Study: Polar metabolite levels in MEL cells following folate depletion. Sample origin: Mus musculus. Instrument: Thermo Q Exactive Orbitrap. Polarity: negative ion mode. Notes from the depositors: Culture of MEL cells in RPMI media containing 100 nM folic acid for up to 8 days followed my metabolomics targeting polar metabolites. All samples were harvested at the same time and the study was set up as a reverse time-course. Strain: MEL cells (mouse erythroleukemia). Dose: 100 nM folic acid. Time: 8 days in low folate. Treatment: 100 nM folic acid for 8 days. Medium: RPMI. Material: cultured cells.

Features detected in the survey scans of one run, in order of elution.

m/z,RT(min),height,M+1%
129.025,5.59,9.3e4,-
130.096,5.59,6.2e4,-
129.016,5.59,6.1e4,-
215.013,5.59,4.8e4,-
201.114,5.59,3.7e4,-
283.165,5.59,3.4e4,-
307.058,5.59,3.1e4,-
278.016,5.59,3.0e4,-
257.090,5.62,2.5e5,-
114.936,5.62,1.1e5,-
306.077,5.62,7.2e4,-
136.108,5.62,7.1e4,-
130.137,5.62,5.9e4,-
220.179,5.62,4.2e4,-
113.061,5.62,3.1e4,-
100.004,5.64,3.4e5,-
130.083,5.64,2.0e5,-
398.059,5.64,7.0e4,-
168.051,5.64,6.8e4,-
191.011,5.64,6.8e4,-
130.040,5.64,5.8e4,-
256.058,5.64,4.5e4,-
188.078,5.64,4.3e4,-
134.973,5.64,4.2e4,-
155.047,5.64,3.8e4,-
199.134,5.64,3.5e4,-
285.208,5.64,3.3e4,-
226.076,5.64,3.1e4,-
139.052,5.64,3.1e4,-
139.109,5.64,2.9e4,-
159.103,5.64,2.8e4,-
89.052,5.64,2.7e4,-
210.983,5.67,2.5e5,-
261.007,5.67,1.2e5,-
145.984,5.69,2.9e4,-
167.108,5.69,2.9e4,-
207.140,5.69,2.7e4,-
225.150,5.69,2.5e4,-
135.945,5.74,2.8e5,-
126.031,5.74,5.5e4,-
213.012,5.74,5.0e4,-
86.025,5.74,5.0e4,-
283.192,5.74,3.1e4,-
102.990,5.74,2.5e4,-
295.997,5.76,5.2e4,-
197.959,5.76,4.3e4,-
373.973,5.76,3.7e4,-
134.895,5.76,3.1e4,-
257.925,5.76,3.0e4,-
106.041,5.76,2.4e4,-
260.010,5.79,3.9e4,-
148.026,5.79,2.9e4,-
89.002,5.79,2.6e4,-
232.925,5.81,2.8e5,-
371.976,5.81,8.4e4,-
191.029,5.81,7.2e4,-
310.903,5.81,6.1e4,-
125.900,5.81,5.3e4,-
228.976,5.81,3.4e4,-
385.094,5.81,3.3e4,-
99.045,5.81,3.3e4,-
294.010,5.81,3.2e4,-
138.056,5.81,3.0e4,-
313.090,5.81,2.7e4,-
200.174,5.81,2.5e4,-
130.051,5.83,8.3e4,-
94.984,5.83,5.8e4,-
379.017,5.83,4.1e4,-
215.093,5.83,2.4e4,-
201.078,5.86,3.0e4,-
142.999,5.88,2.6e5,-
110.036,5.88,8.9e4,-
334.079,5.88,3.4e4,-
183.103,5.88,2.6e4,-
147.067,5.91,3.6e4,-
250.146,5.91,2.9e4,-
274.021,5.93,9.8e4,-
253.145,5.93,3.7e4,-
255.124,5.93,2.5e4,-
160.062,5.95,5.3e5,11
145.015,5.95,5.2e5,-
74.994,5.95,7.2e4,-
307.156,5.95,3.1e4,-
151.052,5.95,2.5e4,-
187.062,5.95,2.3e4,-
130.092,5.98,1.6e5,-
130.127,5.98,4.2e4,-
136.108,5.98,3.1e4,-
188.078,5.98,2.9e4,-
275.169,5.98,2.8e4,-
279.063,5.98,2.5e4,-
89.022,6.00,7.0e4,-
125.900,6.00,5.7e4,-
182.989,6.00,4.9e4,-
141.031,6.00,3.1e4,-
467.194,6.00,2.7e4,-
164.979,6.00,2.5e4,-
130.083,6.03,1.7e5,-
114.937,6.03,1.1e5,-
131.085,6.03,1.0e5,-
250.040,6.03,9.6e4,-
191.011,6.03,9.5e4,-
88.997,6.03,2.8e4,-
185.112,6.03,2.8e4,-
71.014,6.07,2.7e5,-
129.014,6.07,1.7e5,-
267.074,6.07,7.4e4,-
156.999,6.07,6.1e4,-
192.104,6.07,2.6e4,-
209.990,6.10,6.5e4,-
129.068,6.10,5.3e4,-
275.003,6.10,4.1e4,-
213.002,6.12,2.0e5,-
136.992,6.12,3.8e4,-
189.052,6.12,3.4e4,-
140.072,6.12,3.0e4,-
159.030,6.15,7.9e4,-
352.090,6.15,7.2e4,-
145.034,6.15,5.9e4,-
396.350,6.15,5.4e4,-
406.046,6.15,3.3e4,-
140.036,6.15,3.0e4,-
232.047,6.17,1.5e5,-
173.026,6.17,7.3e4,-
216.020,6.17,5.6e4,-
332.985,6.17,4.2e4,-
336.059,6.17,3.8e4,-
71.014,6.19,3.9e5,-
113.996,6.19,5.6e4,-
303.037,6.19,3.9e4,-
89.047,6.19,3.1e4,-
199.013,6.22,3.2e5,-
90.028,6.22,3.2e5,-
129.015,6.22,2.5e5,-
151.002,6.22,1.4e5,-
156.002,6.22,9.1e4,-
272.966,6.22,5.9e4,-
171.030,6.22,4.6e4,-
129.010,6.22,4.1e4,-
382.036,6.24,2.3e5,-
156.031,6.24,1.7e5,-
400.034,6.24,1.4e5,-
405.030,6.24,1.0e5,-
166.997,6.24,9.7e4,-
388.022,6.24,9.3e4,-
228.010,6.24,9.1e4,-
233.042,6.24,8.0e4,-
129.059,6.24,7.6e4,-
157.051,6.24,7.2e4,-
485.206,6.24,6.6e4,-
325.042,6.24,6.4e4,-
156.005,6.24,3.7e4,-
230.998,6.24,3.6e4,-
172.026,6.27,2.3e5,-
308.987,6.27,2.0e5,-
390.983,6.27,1.1e5,-
384.099,6.27,9.0e4,-
170.997,6.27,7.2e4,-
128.972,6.27,6.9e4,-
270.946,6.27,5.7e4,-
139.002,6.27,3.4e4,-
366.041,6.29,3.3e5,-
382.064,6.29,3.1e5,-
392.049,6.29,3.0e5,17
235.035,6.29,2.4e5,-
127.004,6.29,1.9e5,-
290.946,6.29,1.9e5,-
216.015,6.29,1.3e5,-
141.020,6.29,1.1e5,-
251.018,6.29,9.0e4,-
399.041,6.29,8.0e4,-
113.013,6.29,7.0e4,-
407.029,6.29,6.7e4,-
176.029,6.29,6.5e4,-
115.004,6.31,4.2e5,-
355.053,6.31,2.3e5,-
281.016,6.31,2.3e5,-
73.030,6.31,1.7e5,-
152.981,6.31,1.7e5,-
363.039,6.31,1.5e5,-
138.020,6.31,1.3e5,-
381.080,6.31,1.2e5,-
386.036,6.31,1.2e5,-
517.213,6.31,1.1e5,30
377.055,6.31,1.1e5,-
112.004,6.31,9.6e4,-
229.001,6.31,9.5e4,-
384.983,6.31,9.3e4,-
208.047,6.31,8.2e4,-
251.042,6.31,8.0e4,-
565.008,6.31,7.9e4,-
210.034,6.31,7.7e4,-
164.057,6.31,7.5e4,-
217.084,6.31,6.2e4,-
121.032,6.31,6.1e4,-
166.976,6.31,6.0e4,-
210.966,6.31,6.0e4,-
174.017,6.31,5.4e4,-
327.058,6.31,5.2e4,-
166.051,6.31,5.2e4,-
136.986,6.31,4.0e4,-
91.745,6.31,4.0e4,-
226.013,6.34,2.6e5,-
255.013,6.34,2.5e5,-
408.048,6.34,2.4e5,-
250.057,6.34,2.3e5,-
116.983,6.34,2.2e5,-
217.036,6.34,2.1e5,-
418.045,6.34,1.9e5,-
133.015,6.34,1.2e5,-
263.041,6.34,1.2e5,-
325.019,6.34,1.0e5,-
154.999,6.34,9.4e4,-
354.962,6.34,7.7e4,-
385.026,6.34,7.6e4,-
155.023,6.34,6.8e4,-
114.981,6.34,6.3e4,-
134.047,6.34,6.1e4,-
200.016,6.34,5.5e4,-
346.043,6.34,5.1e4,-
136.992,6.34,4.9e4,-
225.065,6.34,3.6e4,-
369.009,6.36,5.1e5,19
288.042,6.36,5.1e5,-
373.023,6.36,4.7e5,15
218.031,6.36,2.4e5,-
256.992,6.36,1.9e5,-
379.017,6.36,1.7e5,-
372.027,6.36,1.6e5,-
389.018,6.36,1.5e5,-
162.041,6.36,1.3e5,-
127.999,6.36,1.3e5,-
487.022,6.36,1.2e5,-
287.006,6.36,1.1e5,-
281.052,6.36,9.9e4,-
275.042,6.36,9.7e4,-
374.055,6.36,7.8e4,-
272.944,6.36,7.4e4,-
91.029,6.36,7.1e4,-
250.987,6.36,5.2e4,-
481.066,6.36,5.0e4,-
125.900,6.36,4.9e4,-
367.016,6.36,4.3e4,-
275.059,6.36,4.0e4,-
312.008,6.36,4.0e4,-
321.047,6.39,5.1e5,15
390.050,6.39,5.0e5,-
214.120,6.39,4.1e5,-
118.015,6.39,3.2e5,-
387.019,6.39,2.2e5,-
389.054,6.39,1.5e5,-
150.040,6.39,1.0e5,-
288.054,6.39,9.6e4,-
144.007,6.39,9.0e4,-
457.176,6.39,8.8e4,-
263.016,6.39,8.7e4,-
583.062,6.39,7.4e4,-
425.004,6.39,5.2e4,-
303.037,6.39,5.2e4,-
306.077,6.39,5.1e4,-
88.988,6.41,2.7e5,-
86.033,6.41,1.5e5,-
408.061,6.41,1.3e5,-
469.011,6.41,1.1e5,-
154.015,6.41,1.0e5,-
367.042,6.41,8.4e4,-
156.054,6.41,8.1e4,-
103.023,6.41,7.5e4,-
343.029,6.41,7.5e4,-
363.022,6.41,7.4e4,-
270.987,6.41,6.2e4,-
194.979,6.41,6.0e4,-
362.042,6.41,5.5e4,-
336.058,6.41,5.2e4,-
340.072,6.41,5.1e4,-
324.952,6.41,4.7e4,-
154.051,6.41,4.4e4,-
130.015,6.43,4.8e5,-
228.000,6.43,4.5e5,-
307.049,6.43,2.3e5,-
217.017,6.43,1.8e5,-
186.046,6.43,1.8e5,-
146.018,6.43,1.7e5,-
124.988,6.43,1.2e5,-
178.044,6.43,9.7e4,-
152.036,6.43,9.0e4,-
353.037,6.43,8.5e4,-
128.971,6.43,8.0e4,-
400.075,6.43,7.2e4,-
306.052,6.43,6.0e4,-
228.205,6.43,6.0e4,-
196.986,6.43,5.6e4,-
145.018,6.43,5.2e4,-
407.064,6.43,5.1e4,-
288.930,6.43,4.7e4,-
190.934,6.43,4.6e4,-
489.181,6.43,4.2e4,-
191.011,6.46,1.9e5,-
300.018,6.46,1.3e5,-
153.055,6.46,9.5e4,-
114.937,6.46,9.2e4,-
125.900,6.46,7.9e4,-
403.063,6.46,6.3e4,-
212.990,6.46,6.1e4,-
316.049,6.46,3.7e4,-
181.012,6.48,2.2e5,-
503.197,6.48,1.1e5,-
419.069,6.48,6.4e4,-
281.028,6.48,5.6e4,-
340.204,6.48,5.2e4,-
299.021,6.48,4.8e4,-
332.985,6.48,4.3e4,-
211.023,6.51,7.0e4,-
166.044,6.51,6.2e4,-
115.021,6.51,5.8e4,-
128.982,6.51,5.2e4,-
194.906,6.51,5.0e4,-
136.034,6.51,3.0e4,-
191.012,6.53,1.4e5,-
129.039,6.53,9.7e4,-
185.155,6.53,5.6e4,-
217.084,6.53,5.5e4,-
242.177,6.53,4.1e4,-
172.971,6.53,3.6e4,-
366.058,6.55,3.8e4,-
94.993,6.55,3.7e4,-
112.041,6.55,3.6e4,-
185.082,6.55,3.1e4,-
134.048,6.58,9.2e4,-
160.025,6.58,3.3e4,-
313.005,6.60,1.1e5,-
272.039,6.60,9.3e4,-
100.041,6.60,8.1e4,-
280.105,6.60,7.5e4,-
162.013,6.60,4.4e4,-
123.057,6.60,4.2e4,-
179.057,6.60,3.7e4,-
396.350,6.60,2.9e4,-
129.015,6.63,1.6e5,-
220.083,6.63,1.2e5,-
451.012,6.63,7.3e4,-
136.992,6.63,4.2e4,-
374.055,6.63,4.2e4,-
209.990,6.63,3.9e4,-
412.111,6.63,3.5e4,-
146.025,6.63,3.4e4,-
99.045,6.63,3.0e4,-
135.045,6.63,2.9e4,-
242.079,6.65,3.1e4,-
139.052,6.65,2.7e4,-
282.120,6.67,7.4e4,-
156.943,6.67,3.9e4,-
140.036,6.67,3.7e4,-
531.228,6.67,3.2e4,-
169.088,6.67,2.6e4,-
285.095,6.70,9.8e4,-
125.900,6.70,6.4e4,-
396.116,6.70,4.4e4,-
191.108,6.70,4.2e4,-
270.978,6.70,4.1e4,-
213.187,6.70,3.4e4,-
154.948,6.70,3.3e4,-
187.098,6.70,2.6e4,-
191.030,6.72,9.9e4,-
233.042,6.72,6.8e4,-
132.868,6.72,5.4e4,-
414.127,6.72,4.8e4,-
459.328,6.72,4.5e4,-
138.988,6.72,4.3e4,-
113.013,6.72,3.2e4,-
170.083,6.72,3.1e4,-
258.075,6.72,2.8e4,-
129.030,6.72,2.6e4,-
422.113,6.75,6.7e4,-
269.213,6.75,4.6e4,-
147.036,6.75,3.1e4,-
239.130,6.75,2.9e4,-
254.221,6.75,2.4e4,-
267.234,6.77,3.4e4,-
104.036,6.77,3.0e4,-
119.002,6.80,4.3e4,-
249.150,6.80,3.9e4,-
298.157,6.80,3.0e4,-
242.221,6.80,2.7e4,-
100.988,6.80,2.5e4,-
191.012,6.82,8.1e4,-
137.025,6.84,3.6e4,-
216.033,6.84,3.0e4,-
144.067,6.84,2.5e4,-
127.077,6.84,2.4e4,-
98.967,6.84,2.4e4,-
150.042,6.87,3.0e5,9
182.989,6.87,5.1e4,-
306.077,6.87,3.9e4,-
282.253,6.87,3.3e4,-
258.922,6.87,3.2e4,-
191.034,6.87,3.0e4,-
85.005,6.87,2.7e4,-
257.024,6.87,2.6e4,-
87.009,6.89,4.1e5,-
